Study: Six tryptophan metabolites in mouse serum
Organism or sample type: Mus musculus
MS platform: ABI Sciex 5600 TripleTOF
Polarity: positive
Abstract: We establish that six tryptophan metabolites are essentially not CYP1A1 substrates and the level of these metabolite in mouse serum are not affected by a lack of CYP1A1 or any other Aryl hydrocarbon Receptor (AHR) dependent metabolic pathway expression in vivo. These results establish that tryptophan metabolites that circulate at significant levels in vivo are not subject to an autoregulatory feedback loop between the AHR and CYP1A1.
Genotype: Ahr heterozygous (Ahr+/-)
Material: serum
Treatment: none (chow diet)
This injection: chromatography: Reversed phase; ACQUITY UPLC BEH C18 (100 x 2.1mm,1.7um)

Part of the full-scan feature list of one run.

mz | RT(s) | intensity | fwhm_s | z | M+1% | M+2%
183.099 | 386 | 5.8e2 | 10 | - | - | -
225.110 | 386 | 3.6e2 | 23 | - | - | -
842.372 | 386 | 3.0e2 | 16 | - | - | -
116.071 | 386 | 1.6e2 | 13 | - | - | -
143.958 | 386 | 1.2e2 | 23 | - | - | -
375.199 | 389 | 1.4e3 | 10 | - | - | -
930.547 | 389 | 2.3e2 | 21 | - | - | -
616.340 | 389 | 2.2e2 | 21 | - | - | -
267.994 | 389 | 1.8e2 | 23 | - | - | -
194.116 | 389 | 1.8e2 | 41 | - | - | -
156.965 | 389 | 1.7e2 | 44 | - | - | -
513.301 | 389 | 1.7e2 | 23 | - | - | -
221.079 | 389 | 1.5e2 | 23 | - | - | -
179.985 | 389 | 1.4e2 | 16 | - | - | -
55.934 | 389 | 1.1e2 | 41 | - | - | -
131.928 | 389 | 8.1e1 | 18 | - | - | -
360.213 | 391 | 7.5e2 | 16 | - | - | -
130.064 | 391 | 4.5e2 | 18 | - | - | -
454.281 | 391 | 2.0e2 | 21 | - | - | -
594.356 | 391 | 1.7e2 | 31 | - | - | -
515.818 | 391 | 1.7e2 | 18 | - | - | -
657.875 | 391 | 1.5e2 | 16 | - | - | -
372.259 | 394 | 1.8e3 | 10 | 1 | 26 | -
400.290 | 394 | 1.7e3 | 10 | - | - | -
281.196 | 394 | 3.1e2 | 16 | - | - | -
467.227 | 394 | 2.9e2 | 16 | - | - | -
437.235 | 394 | 2.6e2 | 28 | - | - | -
195.913 | 394 | 2.5e2 | 23 | - | - | -
314.154 | 394 | 2.5e2 | 8 | - | - | -
672.376 | 394 | 1.3e2 | 18 | 2 | 114 | -
333.188 | 396 | 1.1e3 | 10 | - | - | -
487.214 | 396 | 9.6e2 | 8 | - | - | -
414.268 | 396 | 7.0e2 | 13 | - | - | -
283.116 | 396 | 6.3e2 | 10 | - | - | -
721.423 | 396 | 5.6e2 | 34 | - | - | -
929.543 | 396 | 5.4e2 | 21 | - | - | -
488.305 | 396 | 5.2e2 | 13 | - | - | -
722.430 | 396 | 4.3e2 | 18 | - | - | -
608.341 | 396 | 3.9e2 | 10 | - | - | -
326.254 | 396 | 3.7e2 | 10 | - | - | -
531.803 | 396 | 3.2e2 | 16 | - | - | -
959.560 | 396 | 2.9e2 | 18 | - | - | -
770.336 | 396 | 2.5e2 | 34 | - | - | -
649.890 | 396 | 2.4e2 | 13 | 2 | 74 | -
117.934 | 396 | 2.3e2 | 70 | - | - | -
624.336 | 396 | 2.3e2 | 39 | - | - | -
124.086 | 396 | 1.7e2 | 49 | - | - | -
315.143 | 396 | 1.4e2 | 16 | - | - | -
245.138 | 399 | 6.2e2 | 23 | - | - | -
369.211 | 399 | 5.2e2 | 16 | - | - | -
832.492 | 399 | 5.1e2 | 28 | - | - | -
241.143 | 399 | 4.7e2 | 21 | - | - | -
287.147 | 399 | 4.0e2 | 31 | - | - | -
413.174 | 399 | 3.7e2 | 10 | - | - | -
185.115 | 399 | 3.2e2 | 23 | - | - | -
706.400 | 399 | 2.4e2 | 28 | - | - | -
664.379 | 399 | 1.9e2 | 28 | - | - | -
249.185 | 399 | 1.3e2 | 39 | - | - | -
98.961 | 399 | 1.0e2 | 62 | - | - | -
317.156 | 402 | 5.1e2 | 23 | - | - | -
442.161 | 402 | 4.9e2 | 13 | - | - | -
405.174 | 402 | 1.8e2 | 16 | - | - | -
314.066 | 404 | 1.3e3 | 13 | - | - | -
943.556 | 404 | 3.5e2 | 16 | 1 | 63 | -
265.104 | 404 | 3.4e2 | 18 | - | - | -
833.491 | 407 | 6.1e2 | 13 | - | - | -
272.035 | 407 | 5.5e2 | 16 | - | - | -
728.412 | 407 | 5.3e2 | 13 | - | - | -
565.355 | 407 | 5.2e2 | 13 | - | - | -
846.473 | 407 | 2.6e2 | 16 | - | - | -
769.934 | 407 | 2.5e2 | 28 | - | - | -
825.477 | 407 | 1.8e2 | 36 | - | - | -
149.023 | 407 | 1.8e2 | 41 | - | - | -
186.956 | 407 | 1.8e2 | 65 | - | - | -
207.101 | 407 | 1.4e2 | 28 | - | - | -
392.288 | 407 | 1.4e2 | 31 | - | - | -
114.970 | 407 | 1.3e2 | 34 | - | - | -
933.347 | 409 | 6.6e2 | 10 | - | - | -
881.551 | 409 | 4.1e2 | 8 | - | - | -
719.409 | 409 | 3.3e2 | 23 | 2 | 92 | -
721.403 | 409 | 2.8e2 | 13 | - | - | -
602.340 | 409 | 2.8e2 | 21 | - | - | -
327.142 | 409 | 2.8e2 | 16 | - | - | -
831.488 | 409 | 2.0e2 | 28 | - | - | -
775.941 | 409 | 1.9e2 | 21 | - | - | -
128.950 | 409 | 1.6e2 | 75 | - | - | -
621.386 | 409 | 1.6e2 | 21 | - | - | -
419.225 | 412 | 1.1e3 | 18 | - | - | -
774.946 | 412 | 6.0e2 | 13 | 2 | 58 | -
881.493 | 412 | 4.7e2 | 13 | - | - | -
345.188 | 412 | 4.5e2 | 13 | - | - | -
933.526 | 412 | 4.2e2 | 13 | - | - | -
762.436 | 412 | 3.9e2 | 18 | - | - | -
587.335 | 412 | 3.4e2 | 23 | 2 | 67 | -
153.091 | 412 | 3.3e2 | 18 | - | - | -
193.084 | 412 | 3.2e2 | 16 | - | - | -
437.221 | 412 | 3.1e2 | 16 | - | - | -
818.474 | 412 | 2.9e2 | 21 | - | - | -
461.291 | 412 | 2.7e2 | 16 | - | - | -
782.939 | 412 | 2.7e2 | 23 | 2 | 104 | -
735.410 | 412 | 2.2e2 | 13 | - | - | -
676.419 | 412 | 2.2e2 | 16 | - | - | -
169.085 | 412 | 2.1e2 | 21 | - | - | -
788.470 | 412 | 1.9e2 | 13 | - | - | -
281.135 | 412 | 1.8e2 | 10 | - | - | -
251.127 | 412 | 1.7e2 | 28 | - | - | -
727.908 | 412 | 1.6e2 | 23 | - | - | -
793.934 | 412 | 1.6e2 | 18 | - | - | -
738.398 | 412 | 1.5e2 | 16 | - | - | -
507.645 | 412 | 1.2e2 | 16 | - | - | -
299.147 | 414 | 1.8e3 | 10 | - | - | -
444.317 | 414 | 1.6e3 | 10 | 1 | 24 | -
183.101 | 414 | 1.5e3 | 16 | - | - | -
137.096 | 414 | 7.8e2 | 13 | - | - | -
309.131 | 414 | 7.7e2 | 10 | - | - | -
259.153 | 414 | 6.4e2 | 10 | - | - | -
253.105 | 414 | 6.2e2 | 8 | - | - | -
195.100 | 414 | 4.9e2 | 28 | - | - | -
209.079 | 414 | 4.7e2 | 18 | - | - | -
642.871 | 414 | 4.1e2 | 16 | 2 | 92 | -
151.075 | 414 | 3.6e2 | 10 | - | - | -
245.077 | 414 | 2.9e2 | 21 | - | - | -
481.262 | 414 | 2.5e2 | 21 | - | - | -
165.091 | 414 | 2.4e2 | 18 | - | - | -
838.981 | 414 | 1.4e2 | 23 | - | - | -
895.512 | 414 | 1.3e2 | 10 | - | - | -
483.275 | 417 | 2.3e2 | 13 | - | - | -
377.215 | 420 | 7.7e2 | 13 | - | - | -
325.222 | 420 | 6.8e2 | 16 | - | - | -
301.162 | 420 | 6.5e2 | 13 | - | - | -
698.404 | 420 | 4.4e2 | 21 | 2 | 81 | -
430.264 | 420 | 4.2e2 | 13 | - | - | -
943.565 | 420 | 3.8e2 | 39 | - | - | -
370.280 | 420 | 3.7e2 | 13 | - | - | -
457.202 | 420 | 3.6e2 | 13 | - | - | -
413.239 | 420 | 3.5e2 | 10 | - | - | -
830.477 | 420 | 3.4e2 | 34 | 2 | 68 | -
538.811 | 420 | 2.9e2 | 28 | - | - | -
458.295 | 420 | 2.7e2 | 18 | - | - | -
658.373 | 420 | 2.2e2 | 36 | - | - | -
342.250 | 420 | 2.1e2 | 10 | - | - | -
643.876 | 420 | 1.8e2 | 16 | - | - | -
817.974 | 420 | 1.7e2 | 26 | - | - | -
544.665 | 420 | 1.0e2 | 18 | - | - | -
143.958 | 420 | 8.5e1 | 21 | - | - | -
96.960 | 422 | 2.8e2 | 96 | - | - | -
929.043 | 422 | 1.4e2 | 21 | - | - | -
156.965 | 422 | 7.8e1 | 18 | - | - | -
361.183 | 425 | 9.3e2 | 16 | 1 | 21 | -
290.196 | 425 | 5.6e2 | 16 | - | - | -
227.127 | 425 | 4.8e2 | 13 | - | - | -
213.111 | 425 | 1.8e2 | 21 | - | - | -
619.042 | 425 | 1.7e2 | 10 | 3 | 66 | -
339.200 | 425 | 1.7e2 | 10 | - | - | -
309.202 | 425 | 1.1e2 | 13 | - | - | -
145.929 | 425 | 8.2e1 | 18 | - | - | -
436.160 | 427 | 5.8e2 | 8 | - | - | -
243.101 | 427 | 5.7e2 | 10 | - | - | -
942.049 | 427 | 5.1e2 | 10 | 2 | 59 | -
886.009 | 427 | 4.2e2 | 16 | 2 | 57 | -
753.937 | 427 | 3.9e2 | 23 | 2 | 128 | -
713.408 | 427 | 3.8e2 | 36 | 1 | 63 | -
768.943 | 427 | 3.8e2 | 16 | 1 | 33 | -
335.022 | 427 | 3.2e2 | 18 | - | - | -
155.106 | 427 | 3.1e2 | 26 | - | - | -
594.343 | 427 | 2.9e2 | 26 | 2 | 84 | -
124.964 | 427 | 2.5e2 | 93 | - | - | -
655.731 | 427 | 2.3e2 | 16 | - | - | -
656.400 | 427 | 2.1e2 | 18 | - | - | -
699.407 | 427 | 1.9e2 | 18 | - | - | -
576.691 | 427 | 1.7e2 | 13 | - | - | -
236.939 | 427 | 1.6e2 | 70 | - | - | -
516.827 | 427 | 1.5e2 | 34 | - | - | -
195.912 | 427 | 1.0e2 | 21 | - | - | -
358.201 | 427 | 8.2e1 | 13 | - | - | -
463.250 | 430 | 8.0e2 | 10 | - | - | -
177.090 | 430 | 3.0e2 | 16 | - | - | -
213.113 | 430 | 1.6e2 | 28 | - | - | -
249.109 | 430 | 1.6e2 | 21 | - | - | -
572.858 | 430 | 1.5e2 | 23 | - | - | -
443.284 | 433 | 1.8e3 | 13 | 1 | 23 | -
488.342 | 433 | 1.4e3 | 13 | - | - | -
553.281 | 433 | 1.2e3 | 13 | - | - | -
269.136 | 433 | 9.3e2 | 10 | - | - | -
809.473 | 433 | 3.6e2 | 18 | 2 | 102 | -
525.287 | 433 | 2.3e2 | 18 | - | - | -
229.141 | 433 | 2.2e2 | 16 | - | - | -
83.997 | 433 | 1.5e2 | 101 | - | - | -
656.066 | 435 | 1.9e2 | 13 | - | - | -
479.246 | 438 | 1.8e3 | 13 | 1 | 21 | -
414.304 | 438 | 3.8e2 | 13 | - | - | -
369.248 | 440 | 7.9e2 | 18 | - | - | -
386.275 | 440 | 5.6e2 | 16 | - | - | -
920.540 | 440 | 5.2e2 | 13 | 2 | 121 | -
421.239 | 440 | 4.2e2 | 10 | - | - | -
301.116 | 440 | 3.1e2 | 21 | - | - | -
705.911 | 440 | 2.6e2 | 23 | - | - | -
321.131 | 443 | 1.8e3 | 8 | - | - | -
760.947 | 443 | 6.4e2 | 13 | 2 | 85 | -
140.068 | 443 | 5.7e2 | 10 | - | - | -
761.444 | 443 | 5.2e2 | 23 | - | - | -
927.532 | 443 | 3.9e2 | 10 | - | - | -
992.574 | 443 | 3.0e2 | 13 | - | - | -
976.070 | 443 | 2.8e2 | 13 | - | - | -
900.505 | 443 | 2.7e2 | 13 | - | - | -
872.022 | 446 | 7.5e2 | 16 | 2 | 73 | -
935.547 | 446 | 6.6e2 | 8 | - | - | -
976.572 | 446 | 6.6e2 | 16 | 2 | 111 | -
816.476 | 446 | 6.2e2 | 18 | 2 | 89 | -
769.446 | 446 | 5.3e2 | 16 | - | - | -
405.209 | 448 | 1.3e3 | 13 | 1 | 31 | -
928.048 | 448 | 8.1e2 | 28 | - | - | -
991.078 | 448 | 3.8e2 | 16 | 2 | 126 | -
894.517 | 448 | 3.0e2 | 21 | - | - | -
714.438 | 448 | 2.3e2 | 13 | - | - | -
271.154 | 451 | 1.7e3 | 13 | - | - | -
532.368 | 451 | 1.3e3 | 10 | - | - | -
109.101 | 451 | 1.2e3 | 16 | - | - | -
998.577 | 451 | 5.9e2 | 16 | - | - | -
983.081 | 451 | 4.9e2 | 31 | 2 | 163 | -
123.080 | 451 | 4.5e2 | 16 | - | - | -
810.485 | 451 | 4.1e2 | 26 | - | - | -
237.110 | 451 | 4.0e2 | 26 | - | - | -
523.273 | 453 | 1.8e3 | 10 | - | - | -
271.089 | 453 | 1.1e3 | 10 | - | - | -
197.117 | 456 | 9.8e2 | 13 | - | - | -
259.154 | 456 | 7.4e2 | 13 | - | - | -
920.559 | 456 | 3.4e2 | 23 | - | - | -
430.301 | 459 | 1.3e3 | 16 | - | - | -
130.966 | 459 | 8.5e2 | 73 | - | - | -
331.172 | 459 | 7.6e2 | 16 | - | - | -
927.549 | 459 | 7.4e2 | 16 | 1 | 58 | -
458.332 | 459 | 7.0e2 | 16 | - | - | -
327.142 | 459 | 6.6e2 | 28 | - | - | -
532.294 | 459 | 4.8e2 | 13 | - | - | -
885.532 | 459 | 3.1e2 | 39 | - | - | -
217.105 | 459 | 3.1e2 | 10 | - | - | -
826.006 | 459 | 3.0e2 | 18 | - | - | -
413.273 | 461 | 1.1e3 | 16 | 1 | 28 | -
954.571 | 461 | 4.6e2 | 16 | 1 | 58 | -
853.525 | 461 | 3.5e2 | 16 | - | - | -
953.084 | 461 | 2.5e2 | 36 | - | - | -
899.541 | 461 | 2.3e2 | 18 | - | - | -
936.067 | 461 | 2.1e2 | 28 | - | - | -
299.147 | 464 | 1.6e3 | 18 | - | - | -
548.363 | 464 | 1.5e3 | 10 | - | - | -
449.234 | 464 | 1.3e3 | 13 | - | - | -
531.338 | 464 | 1.2e3 | 10 | - | - | -
992.107 | 464 | 3.6e2 | 21 | - | - | -
241.141 | 466 | 6.9e2 | 13 | - | - | -
991.587 | 466 | 4.1e2 | 39 | - | - | -
109.101 | 469 | 8.3e2 | 13 | - | - | -
908.552 | 469 | 2.6e2 | 13 | - | - | -
907.551 | 469 | 1.9e2 | 28 | - | - | -
988.590 | 469 | 1.8e2 | 26 | - | - | -
567.299 | 471 | 7.8e2 | 16 | - | - | -
866.533 | 471 | 2.0e2 | 21 | - | - | -
897.549 | 471 | 1.8e2 | 31 | - | - | -
186.956 | 471 | 1.3e2 | 10 | - | - | -
474.327 | 474 | 1.1e3 | 16 | - | - | -
457.301 | 474 | 9.5e2 | 16 | - | - | -
361.220 | 474 | 8.7e2 | 18 | - | - | -
502.359 | 474 | 5.4e2 | 18 | - | - | -
973.581 | 474 | 2.8e2 | 28 | - | - | -
967.336 | 474 | 2.6e2 | 13 | - | - | -
960.584 | 474 | 2.4e2 | 31 | - | - | -
996.925 | 474 | 2.4e2 | 16 | - | - | -
912.551 | 474 | 2.3e2 | 16 | - | - | -
857.517 | 474 | 2.1e2 | 21 | - | - | -
870.753 | 474 | 2.0e2 | 16 | - | - | -
965.580 | 474 | 1.8e2 | 21 | - | - | -
195.912 | 474 | 1.7e2 | 23 | - | - | -
980.352 | 474 | 1.5e2 | 21 | - | - | -
223.133 | 474 | 1.5e2 | 10 | - | - | -
299.147 | 477 | 1.2e3 | 13 | - | - | -
477.266 | 477 | 4.3e2 | 16 | - | - | -
971.569 | 477 | 1.9e2 | 36 | - | - | -
986.588 | 477 | 1.9e2 | 23 | - | - | -
310.168 | 479 | 1.1e3 | 13 | 2 | 26 | -
592.389 | 479 | 9.4e2 | 10 | - | - | -
575.364 | 479 | 8.5e2 | 13 | - | - | -
922.548 | 479 | 4.3e2 | 23 | - | - | -
925.573 | 479 | 3.2e2 | 21 | - | - | -
925.320 | 479 | 2.9e2 | 23 | 2 | 60 | -
989.579 | 479 | 2.9e2 | 23 | - | - | -
983.582 | 479 | 2.8e2 | 21 | - | - | -
900.553 | 479 | 2.5e2 | 26 | - | - | -
930.561 | 479 | 2.5e2 | 21 | - | - | -
870.293 | 479 | 2.3e2 | 13 | - | - | -
994.100 | 479 | 2.3e2 | 31 | - | - | -
375.199 | 479 | 2.2e2 | 18 | - | - | -
896.522 | 479 | 2.1e2 | 16 | - | - | -
944.566 | 479 | 2.0e2 | 16 | - | - | -
845.519 | 479 | 2.0e2 | 16 | - | - | -
927.357 | 479 | 2.0e2 | 18 | - | - | -
924.556 | 479 | 1.9e2 | 18 | - | - | -
993.799 | 479 | 1.9e2 | 28 | - | - | -
898.555 | 479 | 1.8e2 | 16 | - | - | -
976.086 | 479 | 1.7e2 | 26 | - | - | -
860.515 | 479 | 1.6e2 | 21 | - | - | -
916.549 | 479 | 1.5e2 | 16 | - | - | -
493.262 | 482 | 8.4e2 | 18 | 1 | 28 | -
949.577 | 482 | 3.1e2 | 31 | - | - | -
946.567 | 482 | 3.0e2 | 23 | - | - | -
966.572 | 482 | 2.3e2 | 23 | - | - | -
974.592 | 482 | 2.3e2 | 26 | - | - | -
995.805 | 482 | 2.1e2 | 16 | - | - | -
977.365 | 482 | 2.0e2 | 16 | - | - | -
938.566 | 482 | 1.9e2 | 16 | - | - | -
893.540 | 482 | 1.7e2 | 18 | - | - | -
919.546 | 482 | 1.6e2 | 16 | - | - | -
957.590 | 482 | 1.5e2 | 18 | - | - | -
924.040 | 482 | 1.5e2 | 21 | - | - | -
968.391 | 482 | 1.5e2 | 21 | - | - | -
72.937 | 482 | 9.2e1 | 16 | - | - | -
611.323 | 484 | 5.6e2 | 10 | - | - | -
186.221 | 484 | 4.5e2 | 8 | - | - | -
929.567 | 484 | 2.5e2 | 21 | - | - | -
952.572 | 484 | 2.3e2 | 23 | - | - | -
971.991 | 484 | 2.1e2 | 16 | - | - | -
981.601 | 487 | 2.1e2 | 36 | - | - | -
55.008 | 487 | 2.0e2 | 80 | - | - | -
994.004 | 487 | 1.6e2 | 31 | - | - | -
895.756 | 487 | 1.3e2 | 13 | - | - | -
60.044 | 487 | 1.2e2 | 23 | - | - | -
55.934 | 487 | 1.2e2 | 21 | - | - | -
405.245 | 490 | 1.6e3 | 21 | - | - | -
518.352 | 490 | 1.2e3 | 16 | 1 | 21 | -
332.181 | 490 | 1.0e3 | 13 | 2 | 45 | -
501.327 | 490 | 8.3e2 | 16 | 1 | 49 | -
546.383 | 490 | 5.0e2 | 10 | - | - | -
521.292 | 490 | 4.1e2 | 16 | - | - | -
171.101 | 490 | 3.7e2 | 13 | - | - | -
948.568 | 490 | 2.1e2 | 23 | - | - | -
995.602 | 490 | 1.9e2 | 36 | - | - | -
236.168 | 490 | 1.9e2 | 26 | - | - | -
962.796 | 490 | 1.6e2 | 13 | - | - | -
195.099 | 492 | 1.6e3 | 10 | - | - | -
227.128 | 492 | 5.6e2 | 26 | - | - | -
155.106 | 492 | 4.1e2 | 13 | - | - | -
245.138 | 492 | 3.2e2 | 18 | - | - | -
400.290 | 492 | 2.1e2 | 21 | - | - | -
313.161 | 495 | 1.6e3 | 16 | - | - | -
283.152 | 495 | 1.3e3 | 8 | - | - | -
962.580 | 495 | 3.0e2 | 28 | - | - | -
179.106 | 495 | 2.7e2 | 18 | - | - | -
991.590 | 495 | 2.1e2 | 21 | - | - | -
998.608 | 495 | 2.1e2 | 26 | - | - | -
128.950 | 495 | 1.2e2 | 41 | - | - | -
327.179 | 497 | 1.6e3 | 10 | - | - | -
537.287 | 497 | 1.1e3 | 16 | 1 | 38 | 13
287.186 | 497 | 9.3e2 | 10 | - | - | -
614.839 | 497 | 6.8e2 | 8 | - | - | -
416.996 | 497 | 5.7e2 | 21 | - | - | -
273.170 | 497 | 5.1e2 | 8 | - | - | -
367.022 | 497 | 5.1e2 | 23 | 1 | 39 | -
655.348 | 497 | 4.7e2 | 13 | - | - | -
406.249 | 497 | 4.1e2 | 18 | - | - | -
359.203 | 497 | 3.7e2 | 21 | - | - | -
990.601 | 497 | 3.5e2 | 23 | - | - | -
351.016 | 497 | 3.4e2 | 13 | - | - | -
999.594 | 497 | 3.3e2 | 34 | - | - | -
480.278 | 497 | 3.2e2 | 13 | - | - | -
928.554 | 497 | 3.1e2 | 16 | - | - | -
323.058 | 497 | 2.9e2 | 28 | - | - | -
208.943 | 497 | 2.5e2 | 44 | - | - | -
241.142 | 497 | 2.4e2 | 10 | - | - | -
361.005 | 497 | 2.2e2 | 16 | - | - | -
949.376 | 497 | 2.1e2 | 18 | - | - | -
989.219 | 497 | 1.8e2 | 13 | - | - | -
383.263 | 500 | 3.5e2 | 21 | - | - | -
117.934 | 500 | 3.2e2 | 41 | - | - | -
96.960 | 500 | 3.2e2 | 70 | - | - | -
967.365 | 500 | 2.9e2 | 21 | - | - | -
996.603 | 500 | 2.4e2 | 16 | - | - | -
993.607 | 500 | 2.4e2 | 34 | - | - | -
950.966 | 500 | 2.0e2 | 21 | - | - | -
821.375 | 500 | 1.9e2 | 18 | - | - | -
71.928 | 500 | 1.7e2 | 80 | - | - | -
173.080 | 500 | 1.4e2 | 47 | - | - | -
97.966 | 500 | 1.2e2 | 21 | - | - | -
159.962 | 500 | 1.0e2 | 28 | - | - | -
685.397 | 503 | 1.6e3 | 10 | 1 | 30 | -
354.193 | 503 | 1.3e3 | 13 | 2 | 33 | -
281.136 | 503 | 5.0e2 | 13 | - | - | -
419.224 | 503 | 4.5e2 | 21 | - | - | -
373.183 | 503 | 3.0e2 | 13 | - | - | -
325.164 | 503 | 2.8e2 | 18 | - | - | -
236.939 | 503 | 2.5e2 | 23 | - | - | -
332.212 | 503 | 2.0e2 | 16 | - | - | -
309.131 | 503 | 1.8e2 | 26 | - | - | -
976.597 | 503 | 1.5e2 | 31 | - | - | -
309.202 | 503 | 1.5e2 | 18 | - | - | -
163.075 | 503 | 1.4e2 | 41 | - | - | -
124.086 | 503 | 1.2e2 | 26 | - | - | -
249.109 | 505 | 1.5e3 | 10 | - | - | -
562.379 | 505 | 1.1e3 | 18 | 1 | 43 | -
545.351 | 505 | 9.7e2 | 16 | - | - | -
590.411 | 505 | 6.6e2 | 21 | - | - | -
427.291 | 505 | 5.3e2 | 16 | - | - | -
